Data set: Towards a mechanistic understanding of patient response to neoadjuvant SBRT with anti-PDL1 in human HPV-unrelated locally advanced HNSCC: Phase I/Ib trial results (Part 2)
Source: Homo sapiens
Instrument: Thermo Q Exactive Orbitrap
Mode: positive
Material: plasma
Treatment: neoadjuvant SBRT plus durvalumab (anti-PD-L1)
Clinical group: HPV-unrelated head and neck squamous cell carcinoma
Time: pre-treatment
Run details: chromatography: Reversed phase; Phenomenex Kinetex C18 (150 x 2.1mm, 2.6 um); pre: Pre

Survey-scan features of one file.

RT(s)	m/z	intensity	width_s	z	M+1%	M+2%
249	217.998	1.3e5	11	-	-	-
249	236.938	9.5e4	15	-	-	-
249	133.033	9.4e4	6	-	-	-
249	305.017	8.5e4	8	-	-	-
249	172.996	8.3e4	17	-	-	-
249	137.038	7.6e4	4	-	-	-
249	203.971	6.2e4	5	-	-	-
249	348.013	5.3e4	3	-	-	-
249	209.946	5.1e4	3	-	-	-
249	244.997	5.1e4	4	-	-	-
249	176.996	3.5e4	2	-	-	-
249	181.033	5.7e4	9	-	-	-
249	88.503	4.2e4	2	-	-	-
250	81.053	4.2e4	10	-	-	-
250	191.996	6.0e4	10	-	-	-
250	112.987	3.6e4	3	-	-	-
250	128.970	3.4e4	3	-	-	-
251	191.001	4.7e4	11	-	-	-
251	135.084	3.7e4	4	-	-	-
251	230.982	6.9e4	16	-	-	-
252	189.959	3.7e5	13	-	-	-
252	278.897	5.6e4	8	-	-	-
252	279.894	5.3e4	10	-	-	-
252	224.128	5.1e4	3	-	-	-
252	202.973	4.6e4	9	-	-	-
252	238.952	3.6e4	6	-	-	-
252	355.011	8.7e4	17	-	-	-
252	91.507	7.4e4	5	-	-	-
252	354.011	1.5e5	23	-	-	-
252	209.003	4.4e4	4	-	-	-
252	178.009	4.0e4	3	-	-	-
252	128.107	3.7e4	7	-	-	-
252	215.010	3.5e4	12	-	-	-
252	98.955	3.3e4	3	-	-	-
253	332.916	4.0e4	9	-	-	-
253	101.011	3.6e4	3	-	-	-
253	357.008	4.0e4	20	-	-	-
253	125.071	3.6e4	1	-	-	-
253	238.927	3.4e4	8	-	-	-
254	298.895	3.7e4	10	-	-	-
254	378.041	5.5e4	3	-	-	-
254	149.060	4.4e4	3	-	-	-
254	124.040	3.2e4	5	-	-	-
254	183.985	6.3e4	3	-	-	-
254	118.065	3.1e4	8	-	-	-
255	159.006	3.6e4	8	-	-	-
255	224.128	3.1e4	2	-	-	-
255	112.988	2.9e4	4	-	-	-
255	98.016	2.8e4	4	-	-	-
256	136.022	3.9e4	21	-	-	-
256	101.011	3.4e4	5	-	-	-
257	112.519	2.4e5	7	-	-	-
258	536.164	3.3e4	4	-	-	-
258	141.951	3.0e4	4	-	-	-
258	125.096	2.6e4	3	-	-	-
259	101.011	4.6e4	4	-	-	-
259	184.018	3.1e4	3	-	-	-
259	193.930	4.0e4	10	-	-	-
259	113.107	2.8e4	5	-	-	-
260	127.087	3.9e4	4	-	-	-
260	128.971	3.6e4	15	-	-	-
260	212.003	2.9e4	4	-	-	-
260	217.959	2.8e4	4	-	-	-
260	153.033	3.2e4	7	-	-	-
260	310.021	2.9e4	16	-	-	-
261	202.974	3.4e4	3	-	-	-
261	116.082	2.9e4	7	-	-	-
261	270.899	3.1e4	17	-	-	-
261	72.044	2.5e4	4	-	-	-
261	332.917	2.7e4	5	-	-	-
262	105.520	3.0e4	10	-	-	-
262	250.941	2.8e4	6	-	-	-
262	102.509	4.4e4	10	-	-	-
262	124.039	3.3e4	26	-	-	-
262	86.084	3.8e4	35	-	-	-
262	389.988	2.6e4	11	-	-	-
262	142.097	2.4e4	3	-	-	-
263	221.994	3.1e4	16	-	-	-
263	194.117	2.8e4	2	-	-	-
263	135.080	2.6e4	3	-	-	-
263	138.055	2.5e4	4	-	-	-
263	110.522	3.2e5	1	-	-	-
263	165.994	2.4e4	2	-	-	-
264	164.002	2.5e4	2	-	-	-
265	151.075	2.4e4	6	-	-	-
265	69.070	2.3e4	7	-	-	-
265	155.070	2.1e4	4	-	-	-
265	163.075	3.1e4	15	-	-	-
265	99.092	2.9e4	17	-	-	-
265	144.138	2.7e4	6	-	-	-
265	164.006	2.6e4	5	-	-	-
265	110.522	3.2e5	2	-	-	-
265	117.102	3.0e4	3	-	-	-
265	185.154	2.8e4	29	-	-	-
265	177.087	2.7e4	4	-	-	-
265	143.107	2.5e4	3	-	-	-
265	92.503	2.3e4	5	-	-	-
265	125.060	2.2e4	3	-	-	-
266	117.980	2.2e4	3	-	-	-
267	118.527	2.6e4	10	-	-	-
